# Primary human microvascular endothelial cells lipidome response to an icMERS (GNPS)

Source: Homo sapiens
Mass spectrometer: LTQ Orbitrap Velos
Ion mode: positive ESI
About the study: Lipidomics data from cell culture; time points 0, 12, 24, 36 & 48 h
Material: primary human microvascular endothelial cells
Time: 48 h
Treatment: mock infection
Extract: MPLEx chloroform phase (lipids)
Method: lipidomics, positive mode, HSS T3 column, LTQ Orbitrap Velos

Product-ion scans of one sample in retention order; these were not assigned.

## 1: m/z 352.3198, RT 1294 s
m/z 95.0850[27],97.1007[6],109.1008[25],123.1165[19],135.1166[6],137.1323[9],141.1272[5],142.1587[23],161.1320[6],299.2722[5],307.2986[8],317.2833[18],335.2937[100],352.3218[30].

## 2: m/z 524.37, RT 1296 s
m/z 184.1228[5],239.0797[3],413.1068[2],469.1410[100],506.3927[13],507.3920[3].

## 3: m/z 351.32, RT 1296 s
m/z 109.0437[10],123.1669[6],127.1498[11],149.1449[5],151.1893[12],165.1742[6],239.2892[69],240.2200[4],295.2086[15],305.2627[6],315.2969[11],333.2993[100],334.3058[13],335.3285[57].

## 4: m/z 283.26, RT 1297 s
m/z 111.1221[6],123.0924[8],151.1804[7],163.1526[5],171.1683[8],183.1581[5],185.1126[9],199.1772[10],213.2337[8],227.1455[17],237.2876[5],247.2541[34],265.2860[100],266.2106[8].

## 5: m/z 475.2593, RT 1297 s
m/z 140.1068[3],209.1507[13],213.0309[2],289.0620[53],291.2281[3],307.0725[40],321.2756[26],345.1242[100],363.1350[65],363.2733[46],401.1866[56],403.3536[5],419.1972[36],460.3748[8].

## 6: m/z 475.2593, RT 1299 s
m/z 321.3265[3],363.2979[11],401.2224[2],403.4753[1],419.2185[100],420.0095[3],456.4293[1],457.3727[4],460.3976[2],466.2111[2].

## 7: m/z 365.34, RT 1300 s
m/z 109.0873[8],123.1127[13],151.1868[8],179.2314[4],191.1442[4],233.2958[5],239.1973[3],305.3772[3],307.3290[9],309.2513[14],319.3085[6],329.3273[14],347.3508[100],348.3335[15].

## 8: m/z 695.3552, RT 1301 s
m/z 184.1343[17],271.1513[10],283.2787[24],300.1782[12],307.2980[20],635.5508[14],637.5134[11],639.3788[26],659.5017[14],665.1388[18],677.5427[90],678.4440[91],686.3767[100],687.0259[89].

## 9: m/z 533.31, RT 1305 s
m/z 309.3163[16],392.4432[6],421.4005[11],445.5214[3],467.3875[3],473.3909[3],474.3389[4],475.4030[5],477.3890[3],487.4186[4],497.3911[52],515.4509[27],516.4570[11],524.8890[100].

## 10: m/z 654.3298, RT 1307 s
m/z 129.1678[7],142.1215[6],270.7466[8],356.1476[6],525.1749[32],559.8965[6],581.2409[100],586.4814[7],628.7526[7],637.3063[36],638.2559[7].

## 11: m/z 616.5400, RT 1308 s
m/z 140.1105[4],141.1416[2],460.4022[3],461.4328[8],462.4071[3],475.4405[7],476.4388[25],477.4191[13],502.5104[28],503.4283[100],504.3561[48],543.5657[2],600.5295[3],601.5074[2].

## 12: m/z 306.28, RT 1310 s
m/z 113.1207[5],127.1304[22],141.1188[11],166.1206[15],180.1685[26],190.1934[6],194.1798[14],204.1733[6],206.2084[5],208.2005[20],218.2338[6],232.2510[5],260.2614[5],288.2979[100].

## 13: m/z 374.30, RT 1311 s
m/z 165.0214[4],235.2499[4],245.0486[100],248.1698[4],258.2260[7],284.3542[7],290.3449[4],314.3153[4],318.2843[6],319.1803[5],329.3834[7],356.3588[38],357.2394[26],358.2394[9].

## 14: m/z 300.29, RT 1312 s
m/z 177.1789[1],186.2099[2],212.9074[1],217.2094[3],240.2507[2],247.2487[1],254.3104[2],263.8921[8],265.2605[5],271.1227[2],272.3218[7],282.2730[100],283.2491[56],283.8921[3].

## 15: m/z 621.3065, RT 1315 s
m/z 309.2467[4],353.1726[8],396.2898[2],508.4380[8],509.3131[3],563.2523[2],565.2593[100],566.2600[21],602.5541[2],603.4431[6],604.4078[3],612.1842[6],612.9902[5].

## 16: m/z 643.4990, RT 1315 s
m/z 140.1066[7],309.2776[4],377.2526[7],378.2607[9],445.3146[63],475.3122[15],489.3775[13],490.3847[4],501.3775[8],531.3745[67],557.4393[36],570.4449[2],587.4359[3],643.4999[100].

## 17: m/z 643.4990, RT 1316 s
m/z 309.3156[3],378.2567[6],445.3180[12],475.3557[6],489.4561[2],490.4284[10],501.4863[4],531.4105[100],532.4705[3],557.4631[33],587.4598[6],613.5487[12],625.5279[6],634.8668[4].

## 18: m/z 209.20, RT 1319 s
m/z 109.1114[1],111.1010[4],113.1177[2],125.0830[4],147.1766[1],149.0267[70],151.1546[4],152.1780[2],163.2136[6],167.0274[46],173.1795[7],182.2319[9],191.1108[100],191.7844[3].

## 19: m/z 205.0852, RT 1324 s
m/z 95.1183[3],111.0746[2],121.1474[10],123.0968[4],135.0809[42],145.1663[3],149.0597[100],175.0614[2],177.2074[5],187.1811[15],203.0808[2].

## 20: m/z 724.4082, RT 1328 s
m/z 637.5312[22],638.4340[51],661.5052[20],664.6550[27],666.5904[29],679.6218[21],689.6189[30],690.5761[24],692.4786[26],706.0382[37],706.7090[100],707.6249[68],715.5578[30],716.2530[25].

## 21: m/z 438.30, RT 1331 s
m/z 284.3401[31],364.3608[2],395.2955[2],420.3179[100],421.3542[15].

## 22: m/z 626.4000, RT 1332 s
m/z 135.0801[20],173.0957[10],184.0730[3],191.1061[3],253.1430[6],285.1477[42],308.2744[21],309.2050[16],309.2760[3],341.2103[100],417.2043[3],460.4113[5],502.4087[4],615.5371[3].

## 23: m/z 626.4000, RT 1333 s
m/z 285.2200[2],308.2853[8],309.2409[3],339.3486[2],341.1777[38],553.3362[18],568.4462[1],570.4399[2],581.3787[6],582.2929[2],608.5775[14],609.4037[100],614.6226[9],615.6357[4].

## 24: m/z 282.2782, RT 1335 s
m/z 135.1022[3],137.1540[3],142.1327[3],149.1312[4],156.1392[3],163.2023[4],170.1674[4],184.1859[4],198.2189[4],212.2325[4],226.2357[3],247.2620[55],264.3145[9],265.2694[100].

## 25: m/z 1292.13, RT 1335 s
m/z 389.3243[17],873.6159[6],899.3425[17],973.6793[12],974.6869[100],1031.9049[7],1098.6781[8],1107.1161[6],1132.0294[6],1135.4781[7],1175.7695[11],1232.0159[8],1272.7740[14],1274.3564[10].

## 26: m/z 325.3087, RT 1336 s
m/z 95.0850[55],97.1006[36],109.1008[100],111.1165[36],121.1008[21],123.1166[86],125.1321[13],135.0802[24],135.1165[19],137.1322[43],149.1322[29],151.1478[45],163.1478[18],165.1631[31].

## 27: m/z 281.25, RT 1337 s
m/z 123.1491[9],137.1505[12],151.1755[13],165.2136[13],169.1689[9],179.2065[10],183.1874[11],197.1854[16],207.1935[27],235.2786[59],245.2574[15],246.2482[9],263.2827[100],264.2830[24].

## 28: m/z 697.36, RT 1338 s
m/z 283.3311[20],340.0242[19],567.5558[10],610.5062[19],621.5626[11],637.4162[75],638.3704[18],639.5137[87],651.6086[11],662.6089[14],665.8472[11],678.7784[22],679.5226[75],680.4998[100].

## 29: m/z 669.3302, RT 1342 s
m/z 181.0256[11],245.0931[4],283.1091[4],301.1555[7],313.1190[10],369.1815[78],433.1515[3],501.1433[3],557.2051[39],583.2559[4],611.3273[4],613.2669[100],639.3176[2],669.3295[43].

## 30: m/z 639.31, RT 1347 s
m/z 337.0231[3],338.0262[3],339.0276[2],369.1816[6],393.0854[5],394.0887[8],395.0908[7],471.1231[2],526.1827[15],527.1853[31],582.2444[21],583.2476[100],611.3247[4],639.3110[18].

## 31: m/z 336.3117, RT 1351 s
m/z 95.0850[4],97.1005[3],109.1008[4],111.1165[2],112.0613[100],121.1006[2],123.1165[3],135.1167[2],147.1164[2],149.1321[2],224.1864[58],301.2881[4],319.2986[5],336.3109[58].

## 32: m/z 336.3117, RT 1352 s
m/z 83.0296[3],112.0540[25],140.9850[3],163.1743[5],184.2331[3],198.2296[4],212.2093[3],224.2148[100],226.2468[4],252.2329[3],301.2851[33],318.3016[14],319.3314[89],319.9631[4].

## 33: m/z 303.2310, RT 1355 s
m/z 135.0837[4],149.0379[7],163.1835[2],173.1521[3],177.1988[5],189.2370[2],191.1526[12],201.1459[100],215.2498[2],217.2191[4],219.1874[17],229.1712[2],233.2199[7],285.2433[24].

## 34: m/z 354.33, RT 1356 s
m/z 109.1178[7],123.1343[5],125.1336[5],137.1660[5],151.1769[5],193.1836[5],194.2086[5],267.1516[4],301.3438[6],318.3682[10],319.3370[37],326.3570[16],336.3777[46],337.3306[100].

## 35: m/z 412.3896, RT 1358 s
m/z 141.0993[29],159.1752[18],227.1791[16],238.2439[10],239.0858[33],331.1255[12],354.3560[17],356.3465[20],367.3790[11],376.3870[44],377.3566[12],393.4085[12],394.3918[100],395.3305[49].

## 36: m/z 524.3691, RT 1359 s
m/z 184.0532[27],239.0601[2],413.0739[2],469.1413[68],506.4071[100],507.3476[2].

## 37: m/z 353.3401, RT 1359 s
m/z 95.0850[47],97.1007[44],109.1008[100],111.1164[53],123.1165[81],125.1321[16],127.1115[19],137.1322[50],149.1321[30],151.1477[63],165.1634[18],191.1790[37],193.1949[15],335.2921[13].

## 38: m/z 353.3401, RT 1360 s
m/z 95.1242[32],109.1149[75],111.1035[28],123.1364[66],137.1557[42],151.1514[88],165.1514[46],179.2001[28],191.2066[43],193.1874[75],233.2810[20],275.2871[19],317.3315[72],335.3718[100].

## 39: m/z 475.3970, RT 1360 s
m/z 209.1507[1],289.0618[2],307.0722[2],321.2755[3],345.1241[6],363.1349[10],363.2732[11],401.1864[8],403.3537[1],419.1971[13],460.3747[3],475.3982[100].

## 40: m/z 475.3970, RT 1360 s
m/z 209.2102[2],321.3264[10],322.3517[1],363.3087[39],364.3083[11],401.2627[3],403.4093[4],419.2246[100],419.8599[3],457.3813[7],458.3997[1],460.4457[9],461.4358[2],466.5280[5].

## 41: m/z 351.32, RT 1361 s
m/z 123.0982[5],127.0752[13],149.1138[4],151.0946[15],191.1789[11],193.1559[4],239.1520[74],267.3064[4],293.2625[15],295.1268[8],305.2310[5],315.3120[15],333.3219[100],334.2752[6].

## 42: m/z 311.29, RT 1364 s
m/z 95.0798[8],109.0790[11],123.0956[10],137.1034[8],149.1595[6],165.1728[19],179.2285[8],191.1675[16],227.2016[5],255.2593[6],267.1467[5],275.2724[45],279.2669[9],293.2514[100].

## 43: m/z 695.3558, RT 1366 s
m/z 307.1724[6],308.3725[11],311.2665[8],552.5767[5],619.5231[5],621.4149[8],635.4872[26],637.3191[12],639.3633[22],650.4769[7],661.5038[5],677.5604[36],678.6041[100],686.9053[70].

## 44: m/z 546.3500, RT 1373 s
m/z 104.1066[39],146.9815[6],341.3042[3],487.2781[100],546.3521[28].

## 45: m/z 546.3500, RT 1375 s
m/z 487.3660[100],488.4248[2],501.4580[1],511.4628[2],528.3874[10],529.4543[9].

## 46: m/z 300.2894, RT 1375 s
m/z 95.0850[26],97.1007[11],109.1006[16],123.1167[9],140.1430[15],156.1744[16],184.2058[18],254.2842[6],270.2784[16],272.2946[14],282.2785[65],282.3150[10],283.2626[100],300.2907[37].

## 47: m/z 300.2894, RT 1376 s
m/z 140.1202[4],240.2274[1],242.2934[1],264.0826[2],265.2314[3],266.1031[1],270.2257[4],272.3371[10],282.3528[69],283.2812[100].

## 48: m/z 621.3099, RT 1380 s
m/z 353.2128[9],508.4617[3],509.4087[2],561.6075[3],563.4964[2],565.3453[100],566.3505[19],602.5959[4],603.5388[9],604.5341[3],612.6925[2].

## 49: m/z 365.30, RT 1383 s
m/z 109.1071[5],123.0887[10],165.1455[4],191.2407[4],205.1829[4],291.2044[4],305.2542[4],307.3649[6],309.2363[11],319.2773[4],329.4001[11],347.3146[73],348.3263[5],365.2974[100].

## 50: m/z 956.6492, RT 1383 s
m/z 95.0850[2],97.1006[1],99.0435[4],109.1008[1],111.0438[3],125.0595[1],133.0856[4],155.0700[2],171.1376[20],199.1690[3],227.2001[22],309.2778[100],310.2827[1].

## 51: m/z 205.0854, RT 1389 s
m/z 109.1369[7],121.1315[8],123.1011[3],131.0655[1],135.1081[43],147.1735[6],148.9712[100],164.0898[2],177.1248[7],187.1696[11],202.9401[1].

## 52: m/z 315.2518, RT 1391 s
m/z 57.0029[13],101.0211[63],189.1805[1],199.0685[100],203.1673[1],217.1070[17],231.1741[8],241.1648[7],245.2324[1],259.1066[3],296.2771[2],297.2667[14].

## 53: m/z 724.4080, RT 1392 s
m/z 309.3383[20],310.3380[16],364.3537[11],445.4641[11],612.5005[10],637.3073[12],638.3696[25],666.5597[11],689.5060[13],692.4960[11],705.5619[16],706.7068[100],707.6417[39],715.6523[78].

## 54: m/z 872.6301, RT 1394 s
m/z 309.2650[42],335.3797[3],353.3734[4],397.3022[2],441.3384[3],485.4100[2],529.3378[1],547.3726[2],687.7030[9],767.5659[2],811.6872[2],812.6531[5],855.6057[100],856.3217[1].

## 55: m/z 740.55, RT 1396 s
m/z 309.3009[44],309.9213[1],335.3095[1],353.3242[2],441.3890[3],679.6100[2],680.6191[2],723.0110[14],723.6733[100],731.8341[5].

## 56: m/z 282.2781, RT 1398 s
m/z 111.1102[3],128.1033[3],135.1458[3],142.1179[3],149.1278[4],151.1677[3],163.1524[4],165.1749[2],177.1885[3],184.1982[3],198.1874[4],226.2065[2],247.2852[56],265.2666[100].

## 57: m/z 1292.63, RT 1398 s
m/z 419.8248[17],656.3338[31],683.4794[23],723.6821[14],942.2888[12],974.6331[100],979.4025[16],1007.7775[21],1008.5041[27],1029.4553[13],1112.3602[19],1192.2631[23],1201.1948[12],1259.5197[17].

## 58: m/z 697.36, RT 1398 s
m/z 102.1273[1],133.0857[13],134.0886[2],177.1120[4],309.2780[100],310.2814[72],353.3033[2],376.2572[1].

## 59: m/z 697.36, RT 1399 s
m/z 283.3391[1],309.2968[26],310.2779[19],323.3651[3],441.3514[1],442.3588[1],610.5440[3],636.7841[2],637.5574[5],638.4876[1],639.4260[4],655.4156[2],679.5419[51],680.5444[100].

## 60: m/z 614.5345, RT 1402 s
m/z 140.1178[4],363.2918[3],389.3701[2],460.3938[11],461.3645[1],475.3969[29],476.4276[4],502.4252[100],503.3999[15],542.5699[2],558.0556[4],596.5026[30],597.4230[8],599.5555[3].

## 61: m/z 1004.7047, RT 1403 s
m/z 309.2531[49],335.3470[4],353.2758[7],397.3130[2],441.3126[7],485.2689[3],529.3417[2],573.4166[1],679.4041[3],899.6926[1],943.6732[3],944.6250[1],986.3903[3],987.6793[100].

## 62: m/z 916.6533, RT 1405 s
m/z 227.1656[3],309.2918[46],335.3537[3],353.2769[5],397.4025[2],441.2844[6],485.4576[2],591.4047[2],637.3842[14],811.5320[2],855.7977[3],856.6938[8],898.5328[6],899.6780[100].

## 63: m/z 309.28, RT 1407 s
m/z 109.1319[13],111.0998[10],123.1363[13],137.1296[10],151.1516[15],165.1773[19],179.1810[7],193.2197[9],207.2313[12],233.2465[7],251.2130[12],253.2026[13],273.2858[18],291.2813[100].

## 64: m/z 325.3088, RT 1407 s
m/z 95.0850[63],97.1008[52],109.1008[98],111.1164[50],123.1166[100],135.0800[27],135.1165[22],137.1322[59],149.1322[39],151.1477[46],163.1477[28],165.1635[32],191.1787[29],307.2987[35].

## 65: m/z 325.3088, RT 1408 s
m/z 109.1133[8],111.1037[4],123.1178[13],137.1416[5],151.1858[8],165.1723[14],179.1855[5],191.1616[6],205.2135[6],267.2913[6],289.2830[33],298.3190[15],307.2896[100],308.2952[9].

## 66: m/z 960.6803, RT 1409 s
m/z 309.3060[44],335.2855[3],353.3287[5],397.2725[2],441.2841[5],485.3226[2],529.4362[1],573.2714[2],635.3809[3],855.6122[1],899.6671[3],900.7449[3],943.6466[100],944.2960[2].

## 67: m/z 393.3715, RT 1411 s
m/z 95.1190[3],109.1095[9],123.1263[7],151.1526[11],165.1570[5],191.1775[5],271.2068[5],281.2137[5],337.0616[100],338.0950[13],347.4174[6],357.3703[10],375.3733[97],376.3021[76].

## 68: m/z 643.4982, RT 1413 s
m/z 378.3272[18],445.3206[12],475.3098[15],488.4115[5],490.3703[39],501.3312[8],516.4517[7],531.3442[100],556.6971[4],557.4615[89],587.4074[22],613.5319[32],625.5642[15],626.4952[35].

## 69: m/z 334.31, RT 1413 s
m/z 95.0851[7],109.1008[8],123.1166[7],127.1115[10],141.1272[13],155.1428[6],169.1584[6],180.1744[29],208.1692[17],226.1799[8],236.2005[8],306.3148[6],316.2990[16],334.3093[100].

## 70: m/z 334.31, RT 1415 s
m/z 109.1292[4],127.1549[8],141.0925[12],168.1569[5],180.1842[12],192.1321[4],194.1990[19],204.1283[5],208.1315[46],218.1630[5],232.2502[4],246.1965[4],306.3509[4],316.3273[100].

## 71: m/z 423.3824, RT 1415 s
m/z 95.0851[21],97.1008[14],109.1009[51],111.0802[11],111.1165[16],123.1166[38],137.1323[20],140.1432[11],149.1323[11],151.1479[35],163.1480[15],191.1793[14],387.3618[20],405.3718[100].

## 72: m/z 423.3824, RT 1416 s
m/z 109.1090[3],123.1240[2],151.1440[7],193.2353[3],221.2020[2],281.2263[3],349.3176[2],363.3332[2],367.2312[5],377.3943[4],378.3211[2],387.3881[15],405.4046[100],406.2879[2].

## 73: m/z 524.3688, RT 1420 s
m/z 184.0588[23],239.0894[2],413.0513[1],469.1297[56],506.3644[100],507.2157[3].

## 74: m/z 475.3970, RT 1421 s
m/z 209.1848[5],321.3104[25],322.2618[4],363.3117[100],364.2999[14],401.3270[2],403.4019[9],404.4228[2],419.2472[90],420.2951[2],457.3441[6],458.3263[2],460.4159[25],461.4899[6].

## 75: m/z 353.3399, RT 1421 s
m/z 95.0850[44],97.1007[42],107.0851[10],109.1008[100],111.1165[41],121.1010[14],123.1166[69],127.1114[12],135.1166[15],137.1322[38],149.1322[27],151.1478[47],165.1635[11],191.1792[19].

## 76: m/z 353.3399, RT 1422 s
m/z 109.1155[80],111.1512[33],123.1088[72],125.1254[27],137.1230[45],151.1416[100],165.1696[53],179.2075[27],191.2163[48],193.1812[82],233.2569[27],317.3594[84],335.3576[92],336.3463[24].

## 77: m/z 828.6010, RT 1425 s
m/z 309.2795[44],335.2748[1],353.2720[3],397.2345[1],441.3117[4],485.3818[1],503.3804[2],767.6248[2],768.6211[3],811.5665[100].

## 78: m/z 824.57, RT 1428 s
m/z 171.2062[1],227.1563[5],309.3354[30],569.4286[1],719.6415[1],807.0171[14],807.6599[100].

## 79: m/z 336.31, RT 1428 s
m/z 95.0851[2],97.1006[2],109.1009[2],111.1165[1],112.0614[58],123.1167[1],135.1166[1],151.0153[1],163.0150[2],175.0150[1],224.1866[57],301.2885[4],319.2988[5],336.3114[100].

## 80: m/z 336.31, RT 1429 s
m/z 83.1068[3],112.0973[21],141.1580[2],163.0759[5],175.1272[2],198.2358[2],224.2173[100],235.2559[1],252.2551[2],254.3204[2],266.2657[2],301.3276[17],318.3640[8],319.3589[49].

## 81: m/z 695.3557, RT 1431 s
m/z 309.3516[11],433.4897[13],505.4213[11],582.5513[14],605.7725[16],616.7454[11],635.6364[52],639.4420[45],650.7618[16],656.8780[18],667.6057[11],677.7161[66],678.6171[85],686.8384[100].

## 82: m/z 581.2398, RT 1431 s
m/z 147.1170[7],189.1638[2],239.0470[7],295.1094[4],337.0237[38],338.0271[4],393.0864[54],394.0898[7],413.0549[1],469.1181[23],470.1212[4],525.1805[91],526.1838[22],581.2428[100].

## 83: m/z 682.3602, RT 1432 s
m/z 393.0859[3],525.1799[15],581.2413[100],637.3042[52].

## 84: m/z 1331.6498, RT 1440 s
m/z 659.5170[16],694.5593[13],695.5815[28],888.7499[19],1013.4853[100],1090.8755[12],1167.8358[15],1193.6750[19],1242.0951[14],1272.0386[14],1287.7465[12],1296.7776[20],1301.0468[24],1314.5237[20].

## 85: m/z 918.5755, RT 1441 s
m/z 171.1375[5],227.2004[4],228.2035[2],282.2785[3],309.2782[3],310.2821[3],337.0221[2],393.0854[7],525.1788[23],581.2409[100],599.8090[4],600.3102[3],637.3037[32],918.5814[15].

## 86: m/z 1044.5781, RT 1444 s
m/z 125.9612[6],158.8016[6],171.1376[74],227.2000[100],233.2951[7],283.2610[9],309.2783[42],324.9923[8],344.9463[7],436.1096[6],512.5933[6],532.2909[6],631.8512[6],930.3483[7].

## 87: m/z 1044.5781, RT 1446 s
m/z 227.2498[16],283.2938[7],309.3043[19],659.4448[5],741.4070[6],759.4998[7],877.8569[7],926.8829[4],963.7477[6],984.7187[8],1008.8463[5],1009.5695[25],1026.6763[28],1027.6923[100].

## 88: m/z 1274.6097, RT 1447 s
m/z 336.9843[1],393.2204[1],469.1129[2],470.1792[1],525.1365[19],526.2056[12],581.2553[36],582.2402[30],637.3106[100],638.3245[94],1256.6809[2].

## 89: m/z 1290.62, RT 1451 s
m/z 541.4635[76],549.4476[61],637.4528[55],856.5997[65],876.5725[55],883.5548[51],1015.6837[42],1032.0475[50],1205.8972[67],1230.7471[43],1245.4039[43],1252.9785[100],1272.8610[58],1274.7974[69].

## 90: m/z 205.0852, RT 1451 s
m/z 81.1113[1],121.1008[9],131.0651[2],135.0994[44],149.0840[100],163.1857[15],163.9627[3],187.2339[17].

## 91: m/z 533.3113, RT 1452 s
m/z 377.4134[6],378.3759[6],379.3954[7],405.3855[9],419.3659[12],420.3900[48],421.3331[35],473.5211[11],475.3436[10],497.3374[13],514.4310[8],515.4329[100],516.4578[16],525.0615[7].
